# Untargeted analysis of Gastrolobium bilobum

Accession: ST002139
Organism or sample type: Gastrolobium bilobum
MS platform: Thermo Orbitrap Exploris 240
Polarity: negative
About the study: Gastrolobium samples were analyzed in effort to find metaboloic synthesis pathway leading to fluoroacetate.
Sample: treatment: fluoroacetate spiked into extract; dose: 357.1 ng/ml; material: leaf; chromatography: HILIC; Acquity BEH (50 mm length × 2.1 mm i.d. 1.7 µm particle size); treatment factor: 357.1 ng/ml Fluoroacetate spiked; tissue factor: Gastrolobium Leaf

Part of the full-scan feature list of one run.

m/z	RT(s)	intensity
323.1868	12	9.3e4
407.2534	12	8.9e4
407.1694	12	7.8e4
231.0511	12	7.5e4
229.1809	12	6.5e4
475.1973	12	5.5e4
296.2230	12	4.7e4
453.2587	12	2.3e5
395.2443	12	1.4e5
439.1906	12	1.1e5
458.2398	12	1.1e5
321.2089	12	8.8e4
262.1450	12	6.1e4
162.9399	12	5.7e4
331.1875	12	4.6e5
313.2021	12	4.3e5
500.0922	12	2.9e5
227.1289	12	2.0e5
475.0716	12	1.6e5
186.9199	12	1.6e5
303.1562	12	1.3e5
473.0738	12	1.1e5
304.1687	12	1.0e5
195.0664	12	8.7e4
320.1464	12	8.1e4
301.1041	12	7.7e4
439.1534	12	5.9e4
171.0299	12	5.6e4
302.1972	12	5.5e4
477.2820	12	5.4e4
315.2541	12	3.7e5
183.0047	12	2.9e5
135.9710	12	2.7e5
382.1846	12	1.2e5
378.2502	12	1.1e5
284.1140	12	7.6e4
333.1672	12	7.2e4
259.1551	12	5.5e4
374.1466	12	5.1e4
435.2713	12	4.9e4
216.0990	12	3.3e5
279.0946	12	2.7e5
495.2569	12	1.9e5
51.0315	12	1.4e5
239.0562	12	1.2e5
527.2669	12	8.8e4
249.1495	12	7.5e4
458.2718	12	6.9e4
543.2413	12	4.6e4
314.0130	13	3.2e5
299.2229	13	2.4e5
279.1636	13	2.0e5
134.8946	13	1.5e5
200.0201	13	1.2e5
207.0775	13	1.1e5
420.2354	13	1.0e5
345.1319	13	9.7e4
270.0732	13	7.1e4
319.1875	13	6.9e4
136.8917	13	5.7e4
573.2730	13	5.1e4
312.1237	13	4.9e4
291.1600	13	4.9e4
57.9757	13	3.2e5
155.8742	13	1.4e5
157.8718	13	7.6e4
393.1965	13	7.0e4
237.9941	13	5.9e4
377.0698	13	5.5e4
290.1764	13	4.5e4
285.2071	13	5.4e5
299.1865	13	3.4e5
225.0169	13	2.3e5
254.1763	13	2.1e5
225.1132	13	1.6e5
158.9250	13	1.4e5
332.0222	13	1.2e5
369.1915	13	4.8e4
250.0059	13	3.9e5
252.0028	13	1.4e5
455.2589	13	1.3e5
213.1132	13	1.1e5
223.0976	13	4.9e4
472.2487	13	3.4e5
211.0612	13	2.0e5
409.2533	13	1.4e5
315.0511	13	8.3e4
249.0228	13	7.9e4
219.9501	13	6.0e4
434.2145	13	5.6e4
445.2292	13	4.5e4
151.0401	13	4.5e4
267.1602	13	5.1e5
270.2075	13	3.7e5
329.2335	13	3.2e5
308.1213	13	1.5e5
254.1399	13	8.9e4
330.1557	13	8.5e4
333.2034	13	8.0e4
281.1759	13	7.1e4
182.0095	13	5.7e4
426.1747	13	5.5e4
199.0976	13	1.2e5
201.1496	13	9.0e4
353.1989	13	7.5e4
238.0721	13	7.2e4
317.1726	13	5.6e4
281.1397	13	4.8e4
146.9659	14	5.7e5
343.2133	14	2.1e5
349.2098	14	1.8e5
366.1995	14	1.8e5
141.0921	14	1.6e5
115.0149	14	1.5e5
159.0662	14	1.0e5
441.1220	14	6.9e4
231.0872	14	6.0e4
390.2133	14	5.3e4
406.2084	14	5.3e4
404.1928	14	4.8e5
256.1919	14	2.5e5
327.2178	14	1.9e5
274.0933	14	1.5e5
455.1900	14	1.4e5
153.8686	14	1.0e5
474.2345	14	9.4e4
363.1790	14	9.2e4
233.1029	14	8.7e4
183.0662	14	6.5e4
424.1196	14	5.8e4
319.1516	14	5.1e4
253.1446	14	5.8e5
221.0819	14	5.0e5
256.1555	14	3.7e5
329.1607	14	3.4e5
171.1027	14	3.1e5
297.1344	14	2.0e5
306.1196	14	2.0e5
287.2228	14	1.3e5
392.1564	14	7.7e4
306.1560	14	7.4e4
282.1710	14	5.5e4
315.1815	14	2.0e5
427.1606	14	1.2e5
213.8797	14	7.7e4
231.9374	14	6.5e4
155.8656	14	5.4e4
129.0192	14	4.8e5
342.1014	14	4.4e5
336.9990	14	4.0e5
251.1268	14	1.5e5
169.8340	14	1.4e5
359.0984	14	1.4e5
326.1374	14	1.2e5
361.0756	14	9.5e4
231.9919	14	7.7e4
171.8315	14	6.6e4
85.0295	14	5.6e4
310.1637	14	2.7e5
277.1446	14	2.4e5
167.0020	14	2.3e5
327.1810	14	2.3e5
336.9196	14	2.2e5
280.1498	14	1.9e5
416.1926	14	1.5e5
388.1066	14	1.5e5
303.1601	14	1.3e5
235.0976	14	1.2e5
243.9414	14	1.2e5
240.1606	14	8.8e4
212.0565	14	8.6e4
371.1031	14	5.8e4
99.0089	14	5.5e4
196.8531	14	5.2e4
213.0152	14	4.8e4
146.0346	14	4.8e4
201.8022	14	4.8e4
536.9860	14	4.7e4
385.2598	14	4.6e4
323.1823	14	4.4e5
313.1654	14	2.6e5
272.1867	14	2.1e5
166.8969	14	2.0e5
414.2132	14	1.8e5
253.1081	14	1.6e5
397.2235	14	1.5e5
296.1635	14	1.2e5
167.8367	14	1.0e5
159.1026	14	9.4e4
351.2175	14	9.1e4
204.0855	14	7.5e4
318.2033	14	5.7e4
399.2753	14	5.0e4
300.9215	15	4.4e5
257.8192	15	2.4e5
315.0539	15	1.3e5
353.2153	15	5.5e4
101.9414	15	5.3e4
291.1562	15	4.9e5
224.8035	15	3.6e5
208.8501	15	3.4e5
316.7391	15	2.3e5
206.8524	15	2.2e5
264.1373	15	1.5e5
285.1707	15	1.3e5
290.0883	15	1.2e5
210.8472	15	1.0e5
416.3016	15	6.7e4
409.2231	15	5.2e4
171.0663	15	5.8e5
197.8079	15	4.9e5
195.8109	15	3.4e5
226.8012	15	2.8e5
199.8050	15	2.4e5
255.8222	15	2.3e5
241.1061	15	2.1e5
386.2296	15	1.9e5
345.1915	15	1.6e5
330.0413	15	1.4e5
402.2861	15	1.4e5
117.0418	15	1.2e5
410.1616	15	9.6e4
259.8161	15	9.1e4
286.0512	15	8.9e4
335.1499	15	7.9e4
258.0958	15	7.2e4
371.2436	15	6.2e4
228.7987	15	4.8e4
207.0662	15	4.7e4
329.2332	15	3.6e5
273.1707	15	2.8e5
127.1128	15	2.1e5
468.0774	15	1.9e5
273.0435	15	1.7e5
271.0010	15	1.3e5
272.9988	15	1.3e5
582.2497	15	1.3e5
314.0465	15	1.3e5
357.2283	15	7.9e4
457.2055	15	3.5e5
283.1104	15	3.2e5
168.9634	15	2.5e5
293.1394	15	2.1e5
443.1377	15	1.9e5
365.1950	15	1.3e5
289.1657	15	1.0e5
226.1450	15	9.7e4
433.1090	15	9.2e4
353.1607	15	9.1e4
191.0560	15	8.9e4
234.1096	15	6.8e4
460.1273	15	5.5e4
179.0714	15	5.2e4
256.1127	15	4.4e5
431.2287	15	3.8e5
189.0768	15	3.1e5
426.1352	15	1.7e5
271.1551	15	1.4e5
285.1344	15	1.2e5
428.1901	15	1.0e5
271.0823	15	9.8e4
367.1761	15	9.0e4
383.2067	15	6.6e4
169.0505	15	6.3e4
301.1657	16	4.2e5
315.1814	16	4.1e5
361.2234	16	3.6e5
277.1405	16	3.3e5
279.1600	16	2.1e5
275.1501	16	2.0e5
339.1450	16	2.0e5
177.0404	16	1.2e5
364.1618	16	1.1e5
239.1289	16	1.1e5
199.0612	16	7.1e4
385.1867	16	5.7e4
267.1237	16	5.5e4
287.0226	16	5.6e5
429.1217	16	5.4e5
245.0965	16	5.3e5
229.1445	16	5.2e5
179.0351	16	3.9e5
257.1396	16	3.8e5
272.0753	16	3.0e5
270.0202	16	2.6e5
276.9935	16	2.5e5
125.0972	16	2.1e5
417.2126	16	2.1e5
223.0741	16	2.1e5
357.1920	16	2.0e5
277.1844	16	1.9e5
371.1712	16	1.9e5
225.1132	16	1.7e5
328.0258	16	1.5e5
291.2001	16	1.3e5
288.0493	16	1.2e5
308.0918	16	1.2e5
403.1976	16	1.2e5
327.1451	16	1.1e5
360.9833	16	9.6e4
143.0350	16	8.4e4
283.1550	16	7.0e4
341.1605	16	6.4e4
315.2177	16	5.7e4
325.1295	16	5.4e5
243.1239	16	3.1e5
143.1078	16	2.8e5
200.1292	16	2.3e5
351.0874	16	1.9e5
304.0126	16	1.8e5
165.0190	16	1.8e5
241.1446	16	1.5e5
273.1345	16	1.4e5
297.0981	16	1.3e5
99.0088	16	9.4e4
271.1188	16	9.3e4
271.0591	16	8.7e4
259.1188	16	8.0e4
299.1138	16	7.8e4
257.1030	16	7.1e4
154.9986	16	6.0e4
243.0874	16	5.2e4
314.0130	16	5.7e5
251.9795	16	4.6e5
438.1771	16	4.5e5
137.0244	16	3.1e5
261.1345	16	3.1e5
169.0144	16	2.9e5
237.9939	16	2.1e5
117.0193	16	2.1e5
213.1133	16	2.1e5
199.0976	16	2.0e5
229.1080	16	1.7e5
227.1290	16	1.6e5
227.0574	16	1.4e5
221.0820	16	1.4e5
324.1301	16	1.2e5
259.1550	16	1.0e5
258.1710	16	9.0e4
213.0768	16	8.9e4
229.0719	16	8.7e4
195.0300	16	8.0e4
196.0615	16	5.6e5
211.1339	16	3.9e5
291.1053	16	2.7e5
301.1341	16	1.9e5
129.0921	16	1.8e5
283.0826	16	1.3e5
323.1157	16	1.3e5
293.1024	16	1.2e5
321.1671	16	1.1e5
241.0713	16	8.8e4
320.0990	16	8.8e4
257.0667	16	5.4e4
415.1994	16	4.6e4
294.0470	16	5.7e5
382.1290	16	4.4e5
338.1570	16	3.3e5
369.1216	16	3.3e5
269.1313	16	3.2e5
381.1928	16	7.5e4
93.0079	16	4.7e5
185.0278	16	5.9e4
387.1883	16	4.9e4
279.0107	17	5.0e5
241.0121	17	4.9e5
212.8847	17	4.9e5
219.0146	17	3.7e5
278.0680	17	2.5e5
168.8870	17	2.3e5
399.1331	17	2.0e5
141.8680	17	2.0e5
277.1228	17	1.8e5
243.0092	17	1.8e5
205.0354	17	1.6e5
369.0251	17	1.4e5
188.8947	17	1.2e5
313.1001	17	9.8e4
366.8573	17	9.2e4
254.0154	17	8.9e4
435.1878	17	8.6e4
345.9822	17	7.3e4
145.0870	17	6.9e4
161.8846	17	6.1e4
136.8631	17	3.2e5
224.9087	17	2.9e5
245.8948	17	2.6e5
239.9036	17	2.4e5
155.8741	17	1.9e5
195.9060	17	1.6e5
143.8652	17	1.3e5
280.1261	17	1.2e5
157.8720	17	1.2e5
159.8868	17	1.0e5
68.0016	17	1.0e5
256.0861	17	8.5e4
170.8843	17	7.7e4
240.0362	17	7.6e4
356.0110	17	7.2e4
292.8964	17	7.1e4
